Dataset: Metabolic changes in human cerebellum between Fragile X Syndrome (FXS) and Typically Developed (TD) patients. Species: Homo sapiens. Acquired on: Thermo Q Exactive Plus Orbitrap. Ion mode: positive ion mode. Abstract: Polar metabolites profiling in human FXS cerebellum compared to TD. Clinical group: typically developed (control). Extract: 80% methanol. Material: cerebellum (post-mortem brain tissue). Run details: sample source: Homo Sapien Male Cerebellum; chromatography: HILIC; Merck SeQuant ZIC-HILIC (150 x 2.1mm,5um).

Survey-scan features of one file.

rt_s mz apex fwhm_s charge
307 154.073 7.0e4 12 -
307 120.102 5.0e4 35 -
307 158.118 4.9e4 89 -
307 402.357 4.4e4 22 -
307 126.128 4.0e4 10 -
307 89.060 3.3e4 41 -
309 251.992 1.1e5 14 -
309 240.109 9.7e4 20 -
309 210.135 6.3e4 9 -
309 214.180 3.8e4 20 -
310 136.993 2.3e5 13 -
310 296.063 8.3e4 13 -
312 137.027 2.3e5 9 -
312 137.097 2.1e5 16 -
312 181.010 2.0e5 17 -
312 462.175 1.6e5 13 -
312 708.486 1.3e5 185 -
312 129.139 9.2e4 27 -
312 370.115 8.2e4 16 -
312 265.104 4.2e4 7 -
312 292.102 4.2e4 13 -
313 225.146 1.5e5 14 -
313 175.999 9.0e4 19 -
313 124.087 6.6e4 29 -
313 94.066 4.9e4 45 -
315 283.140 1.7e5 22 -
315 205.119 8.4e4 35 -
315 231.134 4.8e4 12 -
315 369.428 4.8e4 32 -
315 146.027 4.1e4 9 -
315 98.985 3.4e4 19 -
315 201.052 3.3e4 7 -
316 132.096 1.8e5 13 -
316 74.095 4.5e4 15 -
316 307.151 4.3e4 7 -
316 79.042 3.8e4 10 -
316 166.072 2.9e4 10 -
317 258.120 2.1e5 10 -
317 132.090 5.3e4 13 -
317 400.217 5.2e4 9 -
317 132.116 3.9e4 9 -
317 132.150 3.9e4 9 -
317 502.410 3.6e4 12 -
317 287.081 2.7e4 17 -
319 209.092 1.4e5 13 -
319 121.072 8.3e4 7 -
319 708.512 5.5e4 48 -
319 122.077 5.4e4 23 -
319 156.007 4.7e4 10 -
319 638.607 3.0e4 23 -
320 133.099 1.6e5 10 -
320 176.066 8.6e4 12 -
320 246.145 5.2e4 16 -
320 430.389 4.5e4 49 -
320 112.095 3.3e4 32 -
320 668.617 2.9e4 16 -
320 229.048 2.9e4 7 -
320 334.002 2.6e4 19 -
320 198.112 2.5e4 10 -
320 172.112 2.4e4 10 -
320 78.956 2.4e4 15 -
320 328.296 2.1e4 10 -
322 173.128 2.3e5 13 1
322 272.070 2.0e5 12 -
322 319.116 1.8e5 10 -
322 185.048 9.9e4 14 -
322 341.098 9.7e4 10 -
322 321.111 8.7e4 9 -
322 450.210 6.2e4 9 -
322 87.094 4.5e4 12 -
322 370.233 4.4e4 38 -
322 123.078 4.4e4 25 -
322 514.312 4.4e4 9 -
322 126.066 4.0e4 16 -
322 97.040 3.8e4 28 -
322 343.189 3.7e4 12 -
322 423.183 2.3e4 9 -
322 226.180 2.2e4 10 -
323 222.116 1.8e5 137 -
323 105.045 4.9e4 66 -
323 200.237 3.2e4 13 -
323 666.638 3.1e4 26 -
323 139.087 2.6e4 13 -
323 156.102 2.6e4 13 -
325 174.076 8.3e4 15 -
325 132.110 8.3e4 10 -
325 122.086 6.3e4 13 -
325 164.092 5.4e4 36 -
325 221.092 4.5e4 15 -
325 241.180 4.2e4 17 -
325 343.093 4.1e4 10 -
325 156.077 3.9e4 44 -
325 246.075 3.9e4 7 -
325 180.159 3.4e4 16 -
325 353.207 3.2e4 14 -
326 243.170 7.3e4 15 -
326 246.108 5.3e4 17 -
326 126.092 3.1e4 19 -
326 136.062 3.1e4 13 -
326 155.118 2.8e4 17 -
326 183.161 2.8e4 12 -
326 202.119 2.7e4 13 -
326 89.073 2.6e4 16 -
326 155.107 2.5e4 15 -
326 380.337 2.4e4 7 -
328 212.106 8.7e4 28 -
328 622.291 4.8e4 9 -
328 144.927 4.0e4 13 -
328 259.103 3.8e4 10 -
328 164.136 3.0e4 25 -
328 312.362 2.9e4 13 -
328 107.967 2.9e4 9 -
328 216.098 2.8e4 6 -
328 182.081 2.7e4 9 -
329 134.081 5.8e4 13 -
329 403.171 4.7e4 12 -
329 696.649 3.4e4 19 -
331 271.074 1.7e5 15 1
331 212.085 8.8e4 26 -
331 128.954 4.0e4 10 -
331 154.123 2.8e4 19 -
331 153.091 2.6e4 16 -
332 227.114 3.9e4 17 -
332 207.059 3.0e4 10 -
332 293.057 2.4e4 10 -
333 76.076 1.5e5 16 -
333 85.029 8.8e4 15 -
333 310.059 7.3e4 22 -
333 110.072 5.3e4 70 -
333 150.991 4.5e4 85 -
333 160.901 3.2e4 9 -
333 533.443 2.6e4 13 -
333 212.165 2.3e4 12 -
335 184.061 1.5e5 15 -
335 313.176 4.7e4 152 -
335 147.055 4.5e4 52 -
335 145.050 3.8e4 13 -
335 428.204 3.8e4 22 -
335 208.133 3.7e4 26 -
335 340.267 3.6e4 25 -
335 269.040 3.1e4 17 -
335 132.086 3.1e4 9 -
335 167.107 2.9e4 16 -
335 173.092 2.9e4 10 -
335 212.112 2.4e4 13 -
336 202.071 9.9e4 15 -
336 357.188 7.1e4 22 -
336 358.233 6.4e4 70 -
336 137.051 5.2e4 9 -
336 176.092 4.7e4 16 -
336 302.219 4.1e4 19 -
336 262.110 3.0e4 17 -
336 192.138 2.2e4 16 -
338 106.087 2.1e5 16 -
338 132.097 1.7e5 13 -
338 257.053 1.6e5 13 -
338 84.045 1.2e5 25 -
338 436.342 5.5e4 80 -
338 332.096 5.2e4 15 -
338 216.080 4.8e4 32 -
338 205.121 4.6e4 7 -
338 316.212 4.2e4 46 -
338 297.106 4.1e4 13 -
338 128.071 3.7e4 77 -
338 142.098 3.6e4 77 -
338 200.165 3.6e4 10 -
338 219.174 2.8e4 32 -
338 242.175 2.2e4 15 -
339 130.086 2.3e5 15 -
339 257.113 1.7e5 15 -
339 239.106 1.6e5 15 -
339 559.151 1.2e5 10 -
339 137.040 6.5e4 12 -
339 292.048 4.3e4 17 -
339 82.066 3.5e4 9 -
339 199.011 2.9e4 50 -
341 141.066 1.1e5 12 -
341 502.157 7.5e4 17 -
341 575.124 5.3e4 12 -
341 174.014 5.2e4 12 -
341 265.104 3.4e4 13 -
341 127.073 3.4e4 22 -
341 424.363 2.9e4 16 -
341 536.165 2.8e4 32 -
342 156.042 6.7e4 12 -
342 118.128 6.2e4 13 -
342 118.075 6.2e4 10 -
342 140.126 4.8e4 55 -
342 110.060 4.6e4 89 -
342 115.087 4.6e4 86 -
342 610.184 4.5e4 159 -
342 87.094 4.3e4 12 -
342 171.116 3.7e4 10 -
342 335.165 3.4e4 16 -
342 211.108 3.4e4 17 -
342 270.085 3.2e4 13 -
342 156.150 3.1e4 25 -
342 212.127 3.0e4 17 -
344 391.165 6.6e4 16 -
344 122.086 6.1e4 64 -
344 400.305 4.8e4 90 -
344 150.091 4.5e4 25 -
344 313.079 4.3e4 10 -
344 189.122 3.5e4 29 -
345 233.113 1.1e5 12 -
345 267.174 7.3e4 55 -
345 203.015 7.0e4 13 -
345 231.134 4.3e4 28 -
345 473.177 4.3e4 7 -
345 154.086 4.0e4 31 -
345 134.064 4.0e4 80 -
345 170.118 3.4e4 35 -
345 250.057 2.9e4 9 -
345 159.986 2.8e4 17 -
346 355.029 5.3e4 9 -
346 377.011 5.2e4 9 -
346 143.082 5.0e4 52 -
346 134.031 4.7e4 9 -
346 461.138 4.4e4 10 -
346 386.158 3.7e4 13 -
346 285.200 3.6e4 57 -
346 356.191 3.4e4 17 -
346 136.112 3.1e4 38 -
346 126.092 3.0e4 38 -
348 258.108 2.3e5 12 -
348 151.058 1.9e5 10 -
348 247.005 1.4e5 13 -
348 251.054 1.1e5 28 -
348 87.027 8.3e4 13 -
348 248.124 8.3e4 12 -
348 118.094 7.8e4 12 -
348 132.081 6.7e4 12 -
348 231.098 6.5e4 13 -
348 684.202 6.4e4 149 -
348 255.155 5.8e4 17 -
348 215.158 5.6e4 28 -
348 420.332 5.4e4 33 -
348 193.968 5.1e4 10 -
348 186.149 4.1e4 61 -
348 170.060 3.8e4 10 -
348 186.185 3.6e4 66 -
348 125.082 3.4e4 83 -
348 84.064 3.1e4 12 -
349 148.043 1.9e5 15 -
349 126.066 1.7e5 16 -
349 159.092 1.4e5 10 -
349 243.053 1.3e5 10 -
349 252.049 1.3e5 23 -
349 118.065 1.1e5 15 -
349 144.081 9.7e4 12 -
349 194.022 9.1e4 13 -
349 209.069 8.8e4 15 -
349 249.000 6.0e4 12 -
349 227.079 5.7e4 13 -
349 130.065 5.2e4 9 -
349 129.066 5.1e4 26 -
349 171.138 4.0e4 89 -
349 638.607 3.7e4 15 -
349 300.202 2.9e4 10 -
349 170.129 2.5e4 9 -
351 146.060 1.4e5 12 -
351 249.061 8.5e4 15 -
351 445.164 7.4e4 13 -
351 134.081 6.9e4 23 -
351 103.087 2.8e4 64 -
351 709.516 2.6e4 13 -
351 152.107 2.5e4 29 -
351 141.091 2.4e4 35 -
351 195.138 2.3e4 15 -
352 212.104 2.2e5 7 -
352 188.128 1.7e5 28 -
352 273.090 1.1e5 13 -
352 206.139 7.7e4 77 -
352 302.043 4.8e4 7 -
352 211.069 4.7e4 12 -
352 166.107 4.1e4 13 -
352 112.018 3.4e4 37 -
352 202.144 2.6e4 22 -
354 172.060 9.9e4 13 -
354 171.077 4.2e4 31 -
354 162.076 3.7e4 15 -
354 174.007 3.3e4 82 -
354 168.150 2.9e4 15 -
354 124.112 2.9e4 32 -
355 176.038 7.5e4 13 -
355 234.145 6.9e4 13 -
355 112.095 3.4e4 53 -
355 206.067 2.5e4 26 -
357 194.048 1.7e5 13 -
357 167.107 3.3e4 41 -
357 155.118 2.6e4 10 -
358 161.092 7.8e4 16 -
358 134.118 3.4e4 57 -
358 140.107 3.1e4 53 -
360 318.191 5.5e4 15 -
360 244.191 3.5e4 53 -
360 214.180 2.7e4 16 -
360 184.061 2.7e4 9 -
360 121.040 2.7e4 22 -
360 137.025 2.0e4 28 -
360 182.009 2.0e4 10 -
361 119.086 1.3e5 35 -
361 144.065 7.0e4 13 -
361 100.051 6.6e4 16 -
361 246.108 5.9e4 13 -
361 176.092 4.7e4 79 -
361 340.267 4.2e4 58 -
361 190.050 2.6e4 20 -
361 183.149 2.6e4 12 -
361 252.144 2.5e4 22 -
361 622.442 2.5e4 13 -
361 231.112 2.0e4 7 -
361 166.123 1.9e4 9 -
363 119.016 1.2e5 12 -
363 170.970 7.3e4 13 -
363 178.086 5.2e4 16 -
363 136.043 4.0e4 7 -
363 187.079 3.2e4 15 -
363 120.102 3.2e4 7 -
363 168.102 2.7e4 32 -
363 89.073 2.6e4 12 -
364 174.113 4.6e4 31 -
364 186.944 3.6e4 9 -
364 199.064 3.1e4 10 -
364 118.069 2.7e4 13 -
364 117.066 2.5e4 26 -
364 286.212 2.1e4 25 -
364 278.248 2.0e4 26 -
365 212.087 1.1e5 19 -
365 156.102 3.3e4 23 -
365 377.229 2.2e4 9 -
367 162.113 1.5e5 15 -
367 307.165 9.3e4 13 -
367 150.078 8.2e4 16 -
367 266.075 6.1e4 13 -
367 168.066 4.8e4 39 -
367 130.061 4.2e4 10 -
367 155.107 2.7e4 23 -
367 200.165 2.4e4 20 -
367 82.066 1.9e4 15 -
368 212.085 9.7e4 26 -
368 205.118 7.3e4 10 -
368 160.061 6.4e4 13 -
368 96.045 5.9e4 111 -
368 187.037 4.3e4 10 -
368 680.479 3.6e4 32 -
368 297.106 3.3e4 13 -
368 313.080 3.0e4 12 -
368 445.335 2.6e4 23 -
368 112.100 2.4e4 26 -
368 228.269 2.3e4 16 -
368 284.160 2.2e4 18 -
368 84.064 2.0e4 12 -
370 144.928 8.7e4 34 -
370 128.954 8.6e4 32 -
370 188.055 3.0e4 7 -
370 287.081 2.7e4 25 -
370 126.128 2.4e4 16 -
370 138.091 2.3e4 15 -
370 264.085 2.3e4 23 -
371 284.134 1.1e5 16 -
371 122.077 5.6e4 26 -
371 113.000 3.9e4 10 -
371 250.927 2.7e4 19 -
371 125.038 2.6e4 15 -
371 224.113 2.4e4 20 -
371 150.113 2.4e4 19 -
371 367.143 2.4e4 9 -
371 312.165 2.1e4 10 -
373 157.061 2.1e5 12 -
373 74.095 5.1e4 29 -
373 309.041 3.0e4 22 -
373 206.083 2.4e4 22 -
373 244.227 2.4e4 7 -
373 222.962 2.2e4 19 -
374 339.264 2.1e5 90 -
374 204.134 6.7e4 16 -
374 153.054 3.3e4 12 -
374 164.136 3.0e4 31 -
374 107.050 1.8e4 13 -
376 160.901 5.0e4 29 -
376 120.066 4.9e4 31 -
376 146.027 4.9e4 26 -
376 197.114 4.3e4 7 -
376 157.984 2.6e4 9 -
376 162.983 2.2e4 10 -
377 154.134 4.2e4 36 -
377 182.048 3.4e4 12 -
377 295.129 3.1e4 13 -
377 578.417 2.7e4 28 -
377 74.100 2.5e4 10 -
377 201.976 2.2e4 9 -
379 74.098 1.1e5 10 -
379 191.103 6.2e4 23 -
379 261.145 5.8e4 20 -
379 183.149 3.0e4 7 -
379 149.060 2.6e4 45 -
379 193.122 2.6e4 19 -
379 124.076 2.2e4 12 -
379 247.093 2.2e4 6 -
